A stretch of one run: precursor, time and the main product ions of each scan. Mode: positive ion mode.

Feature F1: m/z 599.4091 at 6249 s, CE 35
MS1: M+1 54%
mz	209.1352	221.0775	233.1986	251.1596	261.2579	281.2908	365.2060	373.3771	377.2893	391.3723	431.3871	441.4089	489.4029	507.4224	508.5062	563.5229	581.4736	582.4518
I(rel)	5	27	5	5	5	6	7	6	12	10	5	9	5	100	26	10	54	22

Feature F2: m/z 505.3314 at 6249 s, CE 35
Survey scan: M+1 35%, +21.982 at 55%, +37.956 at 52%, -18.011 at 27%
mz	149.1522	189.2112	255.2122	269.2195	271.1571	283.1727	295.2788	297.3298	323.2699	387.4252	389.3890	393.3058	405.3972	423.4654	431.3763	445.3021	469.3177	487.3834
I(rel)	7	5	10	17	13	5	7	6	15	9	7	11	30	6	6	5	15	100

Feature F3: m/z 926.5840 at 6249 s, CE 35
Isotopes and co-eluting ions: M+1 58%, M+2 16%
mz	333.3015	337.3049	517.1158	585.5912	669.7720	729.1362	733.7818	745.3854	794.3549	811.5394	839.7146	853.8210	868.6138	883.6824	889.7367	907.5531	908.4865	909.4363
I(rel)	12	11	13	93	12	21	21	15	30	14	33	11	13	24	22	96	100	12

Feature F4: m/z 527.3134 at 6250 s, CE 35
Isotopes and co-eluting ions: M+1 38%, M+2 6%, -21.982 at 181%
mz	393.2598
I(rel)	100

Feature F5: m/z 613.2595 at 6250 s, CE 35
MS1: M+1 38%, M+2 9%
mz	535.3990	563.4545	594.5271	595.3898
I(rel)	12	4	19	100

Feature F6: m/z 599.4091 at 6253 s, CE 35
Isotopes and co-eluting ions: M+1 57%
mz	209.1383	221.0742	233.1998	247.2765	281.1838	359.4445	365.3604	373.3193	377.2280	391.3144	401.2435	441.3628	489.4268	507.4300	508.5010	563.4879	581.4511	582.5130
I(rel)	9	31	7	7	5	7	5	10	12	9	7	12	5	100	28	15	64	28

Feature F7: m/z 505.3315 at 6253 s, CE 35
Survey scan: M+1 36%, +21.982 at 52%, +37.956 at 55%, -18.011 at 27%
mz	148.9461	214.9928	255.2864	271.0952	281.1471	283.1747	299.3140	323.2720	355.3447	365.2055	391.3079	393.1690	405.3439	423.4373	447.3846	459.1066	469.2857	487.3427
I(rel)	8	6	16	8	8	10	10	16	8	6	7	10	31	9	11	9	16	100

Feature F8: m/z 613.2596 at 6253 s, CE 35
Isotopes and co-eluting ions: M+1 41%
mz	535.4122	563.3804	594.5462	595.3856
I(rel)	13	4	24	100

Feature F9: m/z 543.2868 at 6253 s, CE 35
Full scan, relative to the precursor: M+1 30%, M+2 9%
mz	409.1722
I(rel)	100

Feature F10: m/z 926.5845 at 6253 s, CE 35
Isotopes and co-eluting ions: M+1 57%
mz	335.3628	493.4985	567.5799	585.5394	711.5553	729.7399	867.2281	908.5999	909.7231
I(rel)	3	5	13	100	4	5	5	6	6

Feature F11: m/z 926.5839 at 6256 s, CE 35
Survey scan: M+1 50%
mz	309.3470	335.3794	423.2112	461.3163	493.4995	567.5532	585.0787	585.6811	729.0714	729.7172	866.7957	869.7034	881.5799	891.5814	909.0048	909.7955
I(rel)	4	7	3	6	4	18	7	100	3	4	4	7	3	3	11	6

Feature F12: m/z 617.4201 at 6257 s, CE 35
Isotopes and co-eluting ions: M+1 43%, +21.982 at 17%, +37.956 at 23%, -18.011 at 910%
mz	221.1475	222.1180	233.1945	286.2988	287.2821	312.2593	391.3172	506.4382	523.6421	524.4459	525.4226	537.3895	558.5814	559.6784	580.4039	581.4717	598.4567	599.5746
I(rel)	28	8	7	30	22	8	9	9	25	73	14	9	17	10	10	18	100	97

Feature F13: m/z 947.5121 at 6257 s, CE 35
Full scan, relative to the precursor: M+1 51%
mz	285.3323	669.4055	697.4750	785.7078	915.1626	929.2713
I(rel)	4	100	22	5	3	4

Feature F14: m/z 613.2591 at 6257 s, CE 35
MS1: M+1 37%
mz	535.3510	563.3713	594.4749	595.3279
I(rel)	13	4	17	100

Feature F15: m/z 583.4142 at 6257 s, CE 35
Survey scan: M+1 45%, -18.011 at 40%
mz	215.1928	241.2965	287.2289	309.3033	335.2681	337.3852	461.3959	475.4833	487.4492	493.4545	501.5407	511.5630	515.4235	529.5496	531.5383	549.5869	566.5899	567.5236
I(rel)	7	6	5	5	6	7	7	21	8	53	7	18	7	8	8	10	31	100

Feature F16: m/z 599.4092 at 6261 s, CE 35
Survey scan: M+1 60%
mz	203.1990	209.1218	221.0741	233.1179	237.2212	281.3070	299.2260	361.2603	365.3499	377.2869	391.4739	401.3660	441.4176	489.5327	493.4830	507.4016	563.5550	581.5407
I(rel)	4	4	14	5	4	5	4	3	4	7	4	3	7	5	3	100	7	38

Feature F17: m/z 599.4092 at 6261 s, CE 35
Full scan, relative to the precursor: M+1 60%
mz	209.2426	221.0827	222.1328	234.1997	286.2193	352.2607	365.2684	366.3587	377.4532	378.4509	392.3479	442.3669	507.3826	508.4418	509.4736	564.4963	582.4926	583.6130
I(rel)	5	16	7	4	4	6	5	5	5	6	6	7	25	100	19	13	72	16

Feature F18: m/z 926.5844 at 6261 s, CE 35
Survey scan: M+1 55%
mz	335.3025	515.4396	567.5051	585.4842	654.3420	729.1758	729.8024	869.6885	908.6620	909.5568
I(rel)	6	3	18	100	3	4	3	3	6	6

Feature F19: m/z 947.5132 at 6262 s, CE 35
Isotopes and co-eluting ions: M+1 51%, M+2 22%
mz	464.5356	669.4971	697.3793	715.4648	785.6603	886.7972	928.5289
I(rel)	4	100	29	5	8	4	7

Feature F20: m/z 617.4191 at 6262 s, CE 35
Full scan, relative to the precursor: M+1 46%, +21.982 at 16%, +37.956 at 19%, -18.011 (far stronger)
mz	203.1427	209.1170	221.1757	222.2143	286.1965	287.2943	299.2589	312.3030	313.2734	379.3631	391.3380	523.3774	524.4365	525.4533	537.3026	581.5706	598.4815	599.5439
I(rel)	11	13	47	12	42	24	14	13	12	15	12	21	100	21	12	13	92	80

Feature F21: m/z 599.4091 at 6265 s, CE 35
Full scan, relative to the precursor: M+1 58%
mz	207.1904	209.1729	221.1382	233.0802	281.2916	299.3087	359.3779	364.3257	365.2776	377.3538	391.3725	401.4581	415.3646	441.3793	493.3594	507.4927	563.4595	581.5112
I(rel)	3	4	13	5	4	5	3	4	4	5	5	4	3	6	5	100	5	32

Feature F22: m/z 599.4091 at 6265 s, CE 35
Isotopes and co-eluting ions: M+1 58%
mz	207.1888	221.0224	222.2050	233.0753	237.1951	282.1936	352.2337	365.3777	391.3534	392.4821	442.3350	490.4404	507.5883	508.4548	509.5275	564.5598	582.5151	583.5933
I(rel)	5	17	9	6	6	6	7	7	5	6	9	6	35	100	15	10	71	15

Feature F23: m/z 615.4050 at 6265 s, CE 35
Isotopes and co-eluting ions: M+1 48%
mz	207.1489	209.0963	221.1317	225.1612	233.1188	285.2554	286.2808	287.2980	312.2929	353.3488	389.3552	407.4255	441.3605	505.4216	523.4979	579.5579	596.3392	597.4485
I(rel)	6	7	21	6	9	12	31	7	7	7	8	8	6	11	100	12	32	72

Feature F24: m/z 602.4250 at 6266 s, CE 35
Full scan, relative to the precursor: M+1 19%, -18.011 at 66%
mz	221.0812	222.1842	223.1087	365.4130	366.3627	378.4141	392.3837	393.3398	417.4847	443.3820	491.5250	507.7723	508.5440	509.4648	510.4991	565.5668	583.4764	584.5274
I(rel)	12	11	5	7	7	6	7	6	5	6	6	7	35	84	20	15	100	21

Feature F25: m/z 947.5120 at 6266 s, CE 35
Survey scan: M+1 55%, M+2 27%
mz	669.3573	697.3845	785.4808
I(rel)	100	25	8

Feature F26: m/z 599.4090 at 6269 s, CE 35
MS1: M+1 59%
mz	207.2101	221.1405	233.1887	237.1974	273.1295	281.2295	299.3127	364.3333	365.3030	377.3582	391.2878	401.3467	415.3657	441.3994	489.5103	507.4408	563.5610	581.5489
I(rel)	4	12	3	4	3	6	3	4	3	5	4	3	5	8	5	100	8	40

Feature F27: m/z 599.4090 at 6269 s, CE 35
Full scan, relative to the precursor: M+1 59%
mz	221.1796	222.2230	281.3136	299.2271	352.3542	365.3093	378.3484	391.3177	392.3616	441.7589	442.3755	507.6099	508.4391	509.4734	520.3428	564.5228	582.4670	583.5726
I(rel)	14	7	5	5	7	6	6	5	8	5	6	37	100	14	7	12	74	19

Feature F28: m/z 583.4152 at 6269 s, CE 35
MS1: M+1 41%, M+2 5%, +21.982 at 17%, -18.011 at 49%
mz	221.1334	223.2093	235.1087	247.2195	261.2209	283.1589	301.3071	357.3272	375.3557	379.3864	403.3975	425.3328	490.5417	491.4729	509.5444	547.4838	564.6605	565.5213
I(rel)	28	7	7	7	7	10	8	7	20	8	7	8	8	45	11	12	20	100

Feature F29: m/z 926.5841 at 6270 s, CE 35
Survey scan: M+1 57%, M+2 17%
mz	617.4659	647.1263	648.6047	683.4975	712.7197	735.8344	746.1899	777.4367	791.6904	792.4932	851.5213	864.3389	866.0286	867.7802	868.7882	881.9614	907.6774	908.7742
I(rel)	19	49	16	25	23	15	17	21	62	17	29	23	39	100	70	37	71	51

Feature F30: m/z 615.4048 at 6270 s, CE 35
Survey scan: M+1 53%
mz	221.1609	233.2166	237.2444	249.2216	286.2381	287.2824	289.0417	297.2650	299.2632	312.3610	377.2981	389.4101	407.4166	505.4149	523.4174	579.4786	596.3364	597.4583
I(rel)	19	9	8	8	26	9	8	8	9	11	13	13	9	8	100	12	26	78

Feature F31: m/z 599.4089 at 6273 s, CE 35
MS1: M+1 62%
mz	209.1519	221.1525	233.0908	235.2657	273.1351	281.2367	299.2867	365.3102	377.3868	391.3923	415.4118	441.4596	493.4596	507.4251	508.4544	563.5954	581.4600	582.4868
I(rel)	6	17	5	5	5	8	5	5	10	6	5	8	5	100	33	7	51	18

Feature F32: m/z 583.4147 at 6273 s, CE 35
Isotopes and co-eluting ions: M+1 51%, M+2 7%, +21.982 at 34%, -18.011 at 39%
mz	207.0953	221.2067	223.1388	247.2624	275.2902	277.2813	357.2859	375.3713	379.3104	403.3349	425.5104	491.4717	503.5524	509.4233	523.4583	547.5443	564.6985	565.5244
I(rel)	8	24	8	8	8	7	8	15	7	11	6	38	8	13	6	13	34	100

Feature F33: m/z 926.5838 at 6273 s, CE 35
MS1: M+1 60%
mz	260.1995	629.5063	647.3803	649.9346	679.5986	695.6542	791.6520	797.0869	838.1265	866.0882	867.7045	868.7252	879.7919	880.7247	881.7217	893.0422	907.6865	908.6595
I(rel)	11	14	24	13	12	10	9	16	9	18	56	23	10	19	21	11	100	31

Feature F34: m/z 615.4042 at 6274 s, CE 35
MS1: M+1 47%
mz	207.1728	209.0822	221.1662	233.0506	237.2076	249.1553	273.3353	286.3540	335.1271	377.4043	389.4673	407.3788	523.4552	536.2552	557.5874	579.5656	596.3809	597.4822
I(rel)	5	9	7	9	7	5	5	27	7	12	5	5	100	6	16	9	38	84

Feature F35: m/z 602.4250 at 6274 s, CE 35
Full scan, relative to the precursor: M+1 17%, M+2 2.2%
mz	222.1577	224.0815	248.0929	287.2757	352.3651	353.3774	366.4111	378.3765	379.3321	508.4378	509.4440	510.4055	522.6292	527.3273	543.5985	565.5328	583.4680	584.5043
I(rel)	6	8	6	6	9	8	8	12	7	32	80	40	12	6	6	15	100	53

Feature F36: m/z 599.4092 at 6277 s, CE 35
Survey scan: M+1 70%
mz	208.9942	221.1586	233.1977	237.1759	281.3115	299.1848	352.3927	364.3551	365.3686	377.4067	391.3010	401.2744	441.3678	507.4208	508.4866	563.5076	581.4838	582.5258
I(rel)	5	16	5	4	4	4	4	4	5	7	7	4	6	100	25	8	47	17

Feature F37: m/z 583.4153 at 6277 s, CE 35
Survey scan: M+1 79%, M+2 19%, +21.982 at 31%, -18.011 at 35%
mz	167.0947	209.2557	211.1239	221.1203	283.0962	299.2631	301.2881	375.4438	383.3649	385.3724	403.3811	490.4966	491.5275	503.4910	509.4868	547.4599	564.6056	565.5281
I(rel)	9	8	6	12	6	6	6	14	8	6	8	7	32	6	11	16	31	100

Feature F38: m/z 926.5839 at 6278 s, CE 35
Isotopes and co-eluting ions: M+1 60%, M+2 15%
mz	389.2032	585.4192	645.5638	647.2997	669.3878	737.3762	745.3130	753.4806	765.3499	791.7033	811.7530	863.8554	866.0333	867.7352	868.7121	879.9164	907.6309	908.8205
I(rel)	16	18	17	71	20	31	19	17	21	59	16	19	38	64	39	39	100	77

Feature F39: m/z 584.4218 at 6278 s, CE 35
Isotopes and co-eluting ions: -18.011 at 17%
mz	167.0457	221.1287	235.1269	261.1848	263.2350	291.1977	303.1383	323.3043	337.3878	354.2689	371.2710	491.4927	492.3659	547.5143	548.5607	565.4182	566.3965	567.3364
I(rel)	18	26	13	12	14	11	11	11	11	11	19	38	32	19	13	99	62	100

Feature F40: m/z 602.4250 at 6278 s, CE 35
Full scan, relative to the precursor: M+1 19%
mz	221.1872	222.1836	223.1982	259.2777	352.3265	365.4304	379.3438	442.4844	443.2835	507.4913	508.6002	509.4551	510.4642	521.3502	565.5259	571.6152	583.5206	584.4666
I(rel)	8	8	6	6	8	6	6	7	7	7	32	79	16	11	11	8	100	37

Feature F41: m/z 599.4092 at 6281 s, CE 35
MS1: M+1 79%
mz	207.2114	221.1826	233.0946	237.2229	364.4325	365.4219	377.3024	391.3630	401.4296	441.3917	493.3906	507.3709	508.4113	520.3963	525.4105	563.4767	581.4912	582.5025
I(rel)	6	13	6	5	8	6	9	7	5	6	5	100	35	6	5	10	46	23

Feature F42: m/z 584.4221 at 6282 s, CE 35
mz	167.0602	197.1908	207.0111	209.1272	221.1360	223.2423	265.2053	337.3472	395.3525	404.2695	411.4070	445.4277	491.5807	492.3815	547.4634	565.5551	566.5225	567.4194
I(rel)	18	11	11	13	17	14	14	11	11	12	12	11	29	32	17	100	56	55

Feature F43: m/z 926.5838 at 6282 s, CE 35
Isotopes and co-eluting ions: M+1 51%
mz	335.1490	475.3416	567.5449	585.5917	648.4318	670.8613	738.7239	792.7346	839.1542	854.1097	866.5585	867.6877	868.7594	869.9334	881.5595	883.6791	908.8781	909.8514
I(rel)	8	7	13	100	6	5	6	6	8	7	5	11	5	6	8	6	19	16

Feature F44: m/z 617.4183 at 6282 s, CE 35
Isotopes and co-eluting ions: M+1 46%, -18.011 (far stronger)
mz	197.2018	201.1255	207.1911	221.1437	286.2580	287.2210	312.3903	324.1790	523.7374	524.4958	525.4869	555.4617	558.4988	559.5374	573.7781	580.5269	598.5431	599.5524
I(rel)	9	11	8	13	26	11	8	8	27	76	9	9	18	27	9	11	100	72

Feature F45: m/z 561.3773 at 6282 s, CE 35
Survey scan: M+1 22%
mz	415.2371	431.1956	445.3781	455.3516	473.3138	487.4529	498.2483	499.5479	501.5540	502.8464	503.5787	514.7329	525.2281	529.6431	542.0980	542.9052	543.6083	544.5549
I(rel)	21	21	21	22	28	18	25	30	24	35	48	18	18	23	26	78	100	17

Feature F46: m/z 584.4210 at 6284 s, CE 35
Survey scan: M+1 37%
mz	167.0936	221.1961	265.0638	375.3959	381.1616	403.2268	404.3295	445.4343	446.4915	465.4066	491.6014	492.5125	495.8926	509.4824	547.5242	565.4606	566.5240	567.3541
I(rel)	10	13	8	8	8	15	10	8	10	8	28	15	8	8	14	100	50	32

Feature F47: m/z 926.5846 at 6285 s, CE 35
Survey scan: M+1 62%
mz	567.6073	585.6578	589.3126	632.7641	644.9632	685.1730	700.6868	729.6020	792.8621	833.8770	841.6398	863.6700	868.9852	869.7945	880.6777	882.1335	908.8027	909.7903
I(rel)	24	100	12	12	19	15	14	18	13	12	17	12	20	21	12	13	47	53

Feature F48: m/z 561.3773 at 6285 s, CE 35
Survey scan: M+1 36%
mz	283.0844	287.1503	371.2664	373.2016	387.2836	401.2275	461.2742	473.4540	487.4269	499.4306	501.4487	502.3817	503.5842	515.2809	517.4159	542.0489	542.9376	543.5812
I(rel)	13	25	20	13	14	16	13	23	12	16	38	18	62	26	32	18	45	100

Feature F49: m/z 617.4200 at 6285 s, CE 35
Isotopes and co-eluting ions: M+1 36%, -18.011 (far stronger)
mz	221.0996	286.2587	287.2015	313.2886	401.2717	430.3732	506.3366	523.4766	524.3937	525.4111	529.3991	542.4537	557.4333	558.5085	559.6221	580.5954	598.5278	599.6105
I(rel)	24	10	12	12	11	13	10	20	87	9	10	12	9	19	39	11	100	68

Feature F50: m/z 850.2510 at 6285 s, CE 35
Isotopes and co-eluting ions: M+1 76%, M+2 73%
mz	279.1141	374.3562	585.2260	595.3636	665.6577	683.1833	699.7271	719.6420	723.6965	738.0577	751.4995	765.9698	775.6333	786.7161	789.4903	803.8118	831.5765	832.5249
I(rel)	10	8	8	18	16	13	8	11	13	8	9	9	18	15	29	14	100	21

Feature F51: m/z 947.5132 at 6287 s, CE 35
mz	447.3563	532.5731	566.7114	633.5412	660.7458	669.4567	697.4453	763.6368	765.7162	785.7147	787.8867	801.7042	886.7751	889.8933	897.7042	901.7269	928.8647	929.8833
I(rel)	5	5	5	7	5	100	50	6	4	8	5	4	13	6	6	8	20	7

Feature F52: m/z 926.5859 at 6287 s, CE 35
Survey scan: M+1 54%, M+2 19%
mz	581.6838	585.5089	613.4503	647.4191	729.6279	760.7346	764.9385	865.8061	866.6258	867.5517	868.6131	869.9196	877.7343	883.7197	885.7499	891.9717	908.6856	909.7420
I(rel)	8	100	7	5	7	7	7	8	7	9	16	7	5	8	7	5	35	17

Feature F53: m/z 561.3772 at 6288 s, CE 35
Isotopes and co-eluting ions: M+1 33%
mz	299.0244	337.1456	369.4181	431.3405	445.2136	461.4762	471.7789	473.7900	499.3323	501.4052	502.5367	503.4977	514.5362	515.4260	527.4015	542.4824	543.5571	544.4126
I(rel)	13	20	12	47	15	13	13	26	30	21	22	62	14	18	14	34	100	12

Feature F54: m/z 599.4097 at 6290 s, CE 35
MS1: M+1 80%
mz	203.1004	207.1385	209.2031	221.1957	233.1832	247.2390	281.2303	299.2856	359.3780	364.3232	377.3488	391.4045	415.3460	441.4129	489.4793	507.4623	563.5632	581.4772
I(rel)	4	4	4	13	4	4	7	4	4	5	5	6	5	9	5	100	10	50

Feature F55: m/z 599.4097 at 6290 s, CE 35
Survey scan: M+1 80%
mz	209.1853	221.1152	222.2083	233.1664	299.2181	303.3017	352.3180	365.3079	392.3655	442.3471	507.3863	508.4435	509.4903	520.5257	543.6295	564.4601	582.4803	583.4808
I(rel)	7	22	9	5	8	5	13	8	7	9	20	100	12	23	5	16	76	22

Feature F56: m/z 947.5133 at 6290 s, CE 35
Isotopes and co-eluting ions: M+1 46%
mz	521.2916	566.7772	585.4197	653.7916	669.4585	690.7167	697.4965	776.7310	785.3907	787.9212	788.8453	824.8885	880.0450	886.8812	887.7730	902.5147	928.7367	929.7354
I(rel)	5	6	5	8	100	4	29	7	11	4	6	6	4	5	6	5	12	10

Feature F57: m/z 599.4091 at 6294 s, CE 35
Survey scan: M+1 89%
mz	209.1604	221.1377	233.1114	235.2004	247.2369	251.0920	287.3232	299.3434	377.2853	391.4105	415.3103	441.5415	489.5061	493.5015	507.4236	541.3322	563.5323	581.5166
I(rel)	5	16	4	4	4	4	4	4	7	9	5	7	4	4	100	3	7	41

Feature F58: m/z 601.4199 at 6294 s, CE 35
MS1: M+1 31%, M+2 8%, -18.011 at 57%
mz	209.1942	221.2040	222.2484	233.1334	237.2343	300.1800	352.1923	392.3782	442.3969	490.5098	507.4681	508.4570	509.3891	520.3657	526.4913	564.4905	582.5036	583.5005
I(rel)	6	26	10	6	10	6	19	10	9	7	28	100	10	23	6	15	81	27

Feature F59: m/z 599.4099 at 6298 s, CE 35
mz	203.0765	209.1110	221.1971	233.1628	247.2365	281.2426	299.2406	364.3089	373.2284	377.3800	391.4037	415.3796	441.4981	489.4007	493.3751	507.3926	563.6514	581.3878
I(rel)	4	5	17	5	4	6	5	6	4	6	5	5	10	6	4	100	6	52

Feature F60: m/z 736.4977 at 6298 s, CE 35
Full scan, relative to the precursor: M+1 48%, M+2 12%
mz	338.0121	391.3831	392.0718	407.2902	564.4216	574.7505	602.7960	647.3771	666.8462	678.4091	679.6817	691.0290	691.7491	694.5855	700.4562	717.8325	718.6918	719.6600
I(rel)	45	30	20	24	29	27	27	45	24	36	27	51	20	25	37	100	86	42

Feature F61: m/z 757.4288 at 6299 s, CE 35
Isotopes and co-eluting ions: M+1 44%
mz	408.5015	417.1375	507.3048	525.1962	569.5534	599.6291	657.5082	669.3906	697.8187	699.5170	703.1527	710.8383	711.7650	712.9850	738.3412	738.9551	739.6062	747.4969
I(rel)	18	25	96	43	21	100	23	33	18	91	33	20	38	18	25	52	68	18

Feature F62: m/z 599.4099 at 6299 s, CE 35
mz	221.0403	222.1687	237.2002	274.2465	299.2987	352.3153	365.3328	391.3651	392.3550	442.3524	490.4971	507.5876	508.4693	509.4995	520.3914	564.4948	582.5375	583.5280
I(rel)	23	10	11	7	10	26	7	6	7	7	8	33	100	15	23	13	79	28

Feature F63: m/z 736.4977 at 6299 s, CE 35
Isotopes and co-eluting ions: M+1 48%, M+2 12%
mz	452.4730	467.4624	477.1842	479.2903	491.2972	525.6094	567.7867	577.3305	593.5806	597.7609	603.5197	649.4866	663.0529	669.6732	678.4133	679.4422	718.7698	719.6391
I(rel)	19	14	11	14	16	14	12	14	15	11	22	11	14	28	19	28	54	100

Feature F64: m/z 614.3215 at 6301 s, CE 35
mz	193.8590	236.2199	243.0767	301.3358	315.0786	324.0600	383.2289	394.2230	535.3676	553.3497	567.3375	571.7013	585.5632	595.3892	596.3342
I(rel)	4	12	3	30	4	6	5	6	16	30	7	3	3	100	52

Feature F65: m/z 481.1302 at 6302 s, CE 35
mz	152.0552	170.9830	210.8516	293.1834	295.3528	308.9412	361.1836	367.2391	369.2809	397.6898	422.6906	424.4906	448.3202	462.5652
I(rel)	19	17	30	13	19	24	16	22	20	59	12	32	41	100

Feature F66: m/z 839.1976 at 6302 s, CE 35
mz	367.3369	509.3320	560.2811	571.7113	654.4556	809.8186	811.5452
I(rel)	28	73	84	49	100	63	68

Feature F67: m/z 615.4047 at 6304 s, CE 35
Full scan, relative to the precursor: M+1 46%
mz	221.2083	273.2853	285.2486	286.2515	299.2647	303.2059	359.4218	363.2118	377.3174	389.3289	407.3391	411.2695	453.0707	505.4485	523.4995	579.6126	596.5319	597.4073
I(rel)	12	6	8	12	6	6	7	6	16	7	6	7	10	7	100	7	9	68

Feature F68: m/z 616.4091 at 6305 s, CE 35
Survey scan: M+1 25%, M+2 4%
mz	202.9946	207.1516	221.1109	229.0911	233.0210	235.2165	273.3392	286.3342	287.1565	377.2106	378.3599	389.2915	523.3936	524.4995	556.6157	579.5650	597.4803	598.4489
I(rel)	8	5	10	8	8	6	6	19	5	10	9	10	100	31	5	13	56	34

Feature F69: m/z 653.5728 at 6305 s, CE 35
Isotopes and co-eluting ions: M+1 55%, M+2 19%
mz	215.1533	271.2724	295.3629	355.2655	383.4572	389.2417	415.1702	520.2257	521.3597	523.6354	545.2344	549.2095	607.2513	621.0018	625.8897	635.5960	636.8825	644.0630
I(rel)	21	48	33	21	31	21	39	26	23	20	20	26	39	19	63	100	83	30

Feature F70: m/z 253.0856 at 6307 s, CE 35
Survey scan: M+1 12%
mz	129.0299	150.9556	151.9725	179.1152	182.1036	185.1594	196.9592	209.2025	210.1891	211.2166	212.0116	225.1598	226.2123	229.8221	235.0297	236.1257	238.1611	239.0603
I(rel)	12	100	10	4	6	6	10	7	7	12	25	33	5	7	10	9	19	5

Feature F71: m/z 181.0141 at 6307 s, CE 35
mz	139.9364	153.0160	163.1210
I(rel)	100	7	12

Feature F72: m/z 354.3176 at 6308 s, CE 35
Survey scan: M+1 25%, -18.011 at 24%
mz	267.0296	284.9667	295.1469	313.0985	313.8881	330.3122	331.0357
I(rel)	30	6	5	100	4	4	40

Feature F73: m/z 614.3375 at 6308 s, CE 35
mz	301.2907	430.1392	541.4759	553.4659	563.7469	568.1483	570.1284	571.4278	572.8127	574.1145	578.0652	587.3730	590.7052	593.2115	595.3976	596.3294	597.3203	604.0362
I(rel)	11	12	13	13	13	23	34	20	72	22	21	16	27	25	81	100	16	12

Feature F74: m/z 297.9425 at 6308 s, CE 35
mz	129.0180	226.0817	251.1296	252.2121	253.1110	255.0250	256.1371	257.0509	269.1638	270.1249	274.8835	276.7888	279.0934	280.1511	281.0688	282.1946	283.2151	289.3494
I(rel)	6	7	7	7	8	6	44	65	18	17	13	7	29	40	100	38	20	20

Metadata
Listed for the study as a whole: Petroselinum crispum, blank sample
MS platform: LTQ-FT (Thermo Fisher Scientific)
Run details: treatment: cultivation shelf grown, 15N labeled; tissue: shoot; cultivar: Paramount; organism: Petroselinum crispum
Dataset: LC-MS analysis of parsley
